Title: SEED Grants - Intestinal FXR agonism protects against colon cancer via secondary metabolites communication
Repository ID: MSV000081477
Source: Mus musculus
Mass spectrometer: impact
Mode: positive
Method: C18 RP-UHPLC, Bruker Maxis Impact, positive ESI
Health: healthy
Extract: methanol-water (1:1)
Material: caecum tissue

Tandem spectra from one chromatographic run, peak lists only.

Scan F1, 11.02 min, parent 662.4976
mz, Relative
389.2573, 69.5
409.2721, 60.3
447.2979, 100.0
467.3167, 59.2
496.3316, 61.8
505.3425, 62.8
525.3553, 86.6
525.8630, 54.0
563.3908, 53.5
621.4279, 89.1

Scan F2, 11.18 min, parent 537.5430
mz, Relative
281.2993, 13.9
282.2832, 100.0
283.2867, 16.4
284.2930, 4.4
299.3089, 17.3
300.3084, 5.8

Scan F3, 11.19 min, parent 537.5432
mz, Relative
175.0374, 4.0
254.2483, 5.3
281.2988, 9.9
282.2824, 100.0
283.2861, 19.6
299.3084, 12.9

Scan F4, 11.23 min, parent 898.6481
mz, Relative
175.1347, 86.6
233.1798, 93.5
447.2994, 80.3
496.3408, 100.0
505.3378, 69.5
525.3582, 82.0
563.3824, 74.1
679.4738, 85.1
737.5084, 68.0
853.6045, 97.1

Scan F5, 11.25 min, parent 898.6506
mz, Relative
117.0933, 71.3
175.1335, 81.3
233.1797, 71.4
389.2520, 61.2
447.2977, 62.4
505.3406, 88.0
621.4222, 66.7
737.5098, 100.0
795.5512, 65.5
853.5975, 69.5

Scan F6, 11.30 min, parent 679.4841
mz, Relative
380.2516, 53.2
389.2542, 96.7
409.2708, 79.2
447.2979, 100.0
467.3112, 70.6
496.3419, 58.0
505.3364, 67.1
525.3577, 67.1
563.3835, 51.5
621.4296, 62.5

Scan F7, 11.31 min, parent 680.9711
mz, Relative
438.2895, 32.2
447.2951, 32.5
467.3102, 44.6
496.3300, 28.2
505.3384, 33.9
525.3547, 38.7
554.3833, 27.1
563.3810, 37.9
621.4265, 37.8
680.9741, 100.0

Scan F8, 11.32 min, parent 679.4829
mz, Relative
117.0919, 74.9
389.2565, 100.0
409.2731, 69.1
447.2994, 97.5
467.3123, 77.9
505.3381, 95.1
563.3823, 82.0
583.3986, 74.2
612.4169, 69.3
621.4244, 75.0

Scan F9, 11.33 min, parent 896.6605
mz, Relative
117.0921, 99.1
175.1366, 100.0
233.1774, 66.8
467.3131, 64.6
505.3428, 72.9
525.3550, 69.8
563.3842, 81.1
679.4614, 75.2
795.5516, 68.4
853.5913, 68.5

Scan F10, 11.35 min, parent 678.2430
mz, Relative
389.2562, 65.1
447.2991, 100.0
467.3117, 83.0
496.3346, 70.1
496.8358, 70.7
505.3423, 90.2
525.3569, 71.6
563.3835, 76.3
583.4012, 62.0
621.4276, 56.7

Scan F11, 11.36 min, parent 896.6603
mz, Relative
117.0946, 73.0
175.1351, 88.5
233.1769, 100.0
389.2541, 57.0
447.2946, 76.6
563.3810, 55.8
679.4717, 58.4
737.5113, 56.1
795.5496, 54.8
853.5918, 61.4

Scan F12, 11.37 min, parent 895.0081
mz, Relative
115.0800, 48.7
117.0925, 82.6
157.1242, 50.6
175.1346, 100.0
233.1783, 85.1
389.2536, 47.7
447.2957, 68.3
621.4221, 61.5
795.5533, 52.1
853.5980, 59.0

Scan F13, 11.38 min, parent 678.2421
mz, Relative
380.2498, 68.0
389.2560, 74.4
409.2723, 67.1
447.2978, 100.0
467.3134, 65.3
505.3365, 94.7
525.3570, 69.0
554.3766, 69.2
563.3793, 85.8
621.4259, 64.4

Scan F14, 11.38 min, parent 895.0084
mz, Relative
117.0932, 60.4
175.1353, 100.0
233.1763, 79.8
447.2986, 54.6
505.3404, 42.8
525.3597, 44.9
563.3822, 55.1
621.4239, 40.3
737.5095, 48.8
853.5981, 51.7

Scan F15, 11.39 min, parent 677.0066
mz, Relative
175.1365, 43.7
233.1769, 46.4
447.2989, 100.0
496.3331, 54.2
496.8397, 45.8
505.3391, 67.0
554.3814, 51.3
563.3805, 72.0
612.4224, 48.3
621.4254, 71.1

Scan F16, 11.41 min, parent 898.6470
mz, Relative
175.1333, 100.0
233.1796, 57.9
447.3013, 68.0
467.3170, 57.8
496.3338, 50.7
505.3390, 65.5
621.4269, 46.7
679.4707, 51.3
737.5118, 70.7
795.5565, 53.1

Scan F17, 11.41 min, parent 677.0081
mz, Relative
175.1346, 58.9
389.2549, 66.8
447.2966, 94.8
496.3336, 63.9
505.3423, 100.0
525.3576, 84.7
563.3805, 56.5
583.3954, 64.3
612.4147, 78.0
621.4292, 65.8

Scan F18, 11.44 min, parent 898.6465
mz, Relative
117.0920, 100.0
175.1344, 94.4
233.1767, 83.5
447.3000, 78.4
505.3381, 69.4
563.3821, 61.6
621.4243, 68.4
679.4681, 69.5
737.5108, 78.6
795.5507, 68.2

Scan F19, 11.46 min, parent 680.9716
mz, Relative
389.2566, 40.3
438.2914, 34.1
447.2955, 64.9
496.3338, 49.1
505.3393, 47.7
525.3540, 44.3
583.3980, 41.1
621.4218, 34.7
679.4684, 65.7
680.9705, 100.0

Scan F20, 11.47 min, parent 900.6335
mz, Relative
447.3009, 49.3
467.3125, 51.7
496.3337, 45.8
525.3553, 52.7
554.3744, 40.8
612.4195, 42.7
737.5167, 57.0
795.5504, 43.8
853.5971, 50.9
900.6290, 100.0

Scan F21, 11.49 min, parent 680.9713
mz, Relative
389.2554, 38.4
409.2700, 35.3
447.3003, 41.8
467.3146, 36.9
505.3366, 37.5
525.3541, 42.8
554.3754, 43.0
621.4262, 44.6
679.4613, 48.3
680.9721, 100.0

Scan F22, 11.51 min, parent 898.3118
mz, Relative
117.0921, 92.0
175.1348, 79.6
233.1765, 100.0
389.2538, 61.5
447.2977, 64.9
505.3395, 75.8
563.3806, 62.7
679.4652, 61.4
795.5530, 66.8
853.5946, 63.8

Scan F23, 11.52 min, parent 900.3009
mz, Relative
409.2731, 26.6
447.3014, 36.0
467.3115, 27.6
496.3354, 28.8
525.3599, 29.0
612.4198, 28.1
679.4654, 25.9
737.5048, 26.0
853.5947, 28.6
900.2977, 100.0

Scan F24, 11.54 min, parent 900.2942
mz, Relative
175.1349, 40.5
233.1771, 32.5
447.2977, 38.9
467.3117, 39.9
525.3557, 31.8
554.3773, 27.2
563.3829, 28.4
583.3994, 28.1
853.5964, 33.3
900.2966, 100.0

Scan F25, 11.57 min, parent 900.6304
mz, Relative
175.1349, 49.4
409.2677, 45.5
438.2932, 49.0
447.2960, 47.9
467.3129, 58.7
496.3348, 57.8
505.3398, 51.7
679.4651, 47.6
737.5103, 55.5
900.6304, 100.0

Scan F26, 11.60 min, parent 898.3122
mz, Relative
117.0925, 63.3
175.1344, 100.0
233.1769, 68.5
447.2985, 51.6
505.3409, 54.2
525.3566, 54.6
563.3831, 51.6
679.4648, 60.6
737.5088, 66.6
795.5532, 53.4

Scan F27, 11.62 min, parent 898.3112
mz, Relative
117.0931, 90.2
175.1345, 100.0
233.1762, 78.8
447.2980, 73.6
505.3364, 59.1
563.3806, 66.5
612.4211, 57.8
621.4230, 61.7
737.5101, 65.4
853.5894, 56.2

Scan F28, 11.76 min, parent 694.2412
mz, Relative
409.2698, 59.5
438.2873, 76.3
447.2927, 77.2
496.3335, 89.9
505.3394, 81.0
525.3514, 57.8
563.3815, 100.0
621.4205, 55.5
679.4647, 81.2
680.4706, 68.5

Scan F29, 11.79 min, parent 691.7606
mz, Relative
175.1353, 66.8
389.2535, 100.0
447.3000, 97.1
467.3142, 98.5
496.3319, 69.5
505.3411, 90.1
563.3820, 73.3
612.9191, 68.5
621.4240, 72.9
679.4631, 90.8

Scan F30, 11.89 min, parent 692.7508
mz, Relative
175.1330, 68.2
389.2541, 69.6
447.2944, 92.7
496.3333, 100.0
505.3346, 64.0
525.3557, 82.4
554.3786, 73.2
563.3760, 69.9
621.4225, 89.4
679.4644, 79.5
